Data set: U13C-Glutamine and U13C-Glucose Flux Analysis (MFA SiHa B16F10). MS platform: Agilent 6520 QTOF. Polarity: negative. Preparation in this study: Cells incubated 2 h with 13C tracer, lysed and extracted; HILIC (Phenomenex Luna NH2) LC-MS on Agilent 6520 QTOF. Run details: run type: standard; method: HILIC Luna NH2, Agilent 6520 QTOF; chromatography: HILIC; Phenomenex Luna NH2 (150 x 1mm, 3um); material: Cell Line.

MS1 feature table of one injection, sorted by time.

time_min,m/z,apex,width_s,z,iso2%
27.05,619.342,1.1e3,13,-,-
27.05,656.347,1.0e3,29,-,-
27.05,509.309,9.8e2,25,-,-
27.05,725.395,9.0e2,18,-,-
27.05,430.250,8.5e2,7,-,-
27.05,711.373,8.3e2,26,-,-
27.05,739.394,7.8e2,14,-,-
27.06,450.291,1.5e3,35,-,-
27.06,493.314,1.4e3,34,-,-
27.06,152.931,9.6e2,76,-,-
27.06,729.385,8.8e2,23,-,-
27.06,646.353,8.1e2,22,-,-
27.06,520.322,7.7e2,13,-,-
27.08,171.138,1.3e3,29,-,-
27.08,477.288,1.1e3,13,-,-
27.08,674.371,1.1e3,19,-,-
27.08,272.182,1.0e3,7,-,-
27.08,686.382,8.8e2,30,-,-
27.08,548.295,8.2e2,11,-,-
27.08,202.054,7.6e2,23,-,-
27.10,463.275,1.5e3,17,-,-
27.10,460.301,1.4e3,13,-,-
27.10,445.285,1.4e3,20,-,-
27.10,462.271,1.1e3,6,-,-
27.10,735.374,1.1e3,45,-,-
27.10,817.430,9.8e2,23,-,-
27.10,633.371,9.7e2,14,-,-
27.10,765.406,9.4e2,21,-,-
27.10,474.289,9.0e2,19,-,-
27.10,653.359,8.0e2,23,-,-
27.10,741.389,7.9e2,17,-,-
27.10,803.411,7.6e2,10,-,-
27.11,361.189,1.8e3,111,-,-
27.11,489.296,1.4e3,15,-,-
27.11,476.304,1.3e3,25,-,-
27.11,685.373,1.2e3,28,-,-
27.11,625.360,1.2e3,40,-,-
27.11,633.358,1.1e3,27,-,-
27.11,196.994,1.0e3,21,-,-
27.11,446.282,1.0e3,7,-,-
27.11,667.369,9.4e2,13,-,-
27.11,334.142,9.3e2,9,-,-
27.11,363.205,9.2e2,46,-,-
27.11,775.409,9.0e2,15,-,-
27.11,466.288,8.8e2,14,-,-
27.11,497.282,8.6e2,17,-,-
27.11,749.369,8.5e2,20,-,-
27.11,819.427,8.3e2,36,-,-
27.11,614.326,8.3e2,4,-,-
27.11,532.321,8.2e2,9,-,-
27.11,777.383,7.8e2,17,-,-
27.11,741.403,7.8e2,10,-,-
27.11,684.367,7.7e2,13,-,-
27.13,195.909,1.5e3,25,-,-
27.13,218.072,1.3e3,11,-,-
27.13,623.359,1.2e3,26,-,-
27.13,495.293,1.1e3,5,-,-
27.13,644.366,1.1e3,26,-,-
27.13,689.366,1.1e3,25,-,-
27.13,621.351,1.0e3,24,-,-
27.13,490.302,1.0e3,13,-,-
27.13,687.367,1.0e3,28,-,-
27.13,566.314,8.4e2,26,-,-
27.13,713.381,8.3e2,18,-,-
27.13,761.404,7.8e2,26,-,-
27.15,330.992,1.8e3,32,-,-
27.15,609.351,1.6e3,47,-,-
27.15,304.170,1.5e3,18,-,-
27.15,659.359,1.5e3,26,-,-
27.15,519.330,1.4e3,55,-,-
27.15,157.124,1.4e3,26,-,-
27.15,483.306,1.4e3,6,-,-
27.15,645.355,1.2e3,40,-,-
27.15,618.350,1.0e3,26,-,-
27.15,592.329,1.0e3,22,-,-
27.15,391.237,1.0e3,14,-,-
27.15,629.343,9.8e2,25,-,-
27.15,318.887,9.6e2,15,-,-
27.15,313.238,9.1e2,17,-,-
27.15,527.312,8.5e2,14,-,-
27.15,909.454,8.2e2,20,-,-
27.15,603.335,7.9e2,20,-,-
27.15,141.016,7.8e2,78,-,-
27.15,693.372,7.8e2,7,-,-
27.16,349.075,1.5e3,19,-,-
27.16,477.292,1.0e3,31,-,-
27.16,715.377,9.7e2,4,-,-
27.16,689.372,9.4e2,15,-,-
27.16,626.338,8.7e2,12,-,-
27.16,553.336,8.6e2,11,-,-
27.16,535.315,8.1e2,8,-,-
27.16,121.036,7.6e2,20,-,-
27.18,423.274,1.4e3,46,-,-
27.18,261.128,1.4e3,95,-,-
27.18,673.369,1.4e3,46,-,-
27.18,120.038,1.0e3,10,-,-
27.18,377.186,1.0e3,12,-,-
27.18,819.418,9.3e2,12,-,-
27.18,793.417,9.0e2,13,-,-
27.18,511.301,8.9e2,35,-,-
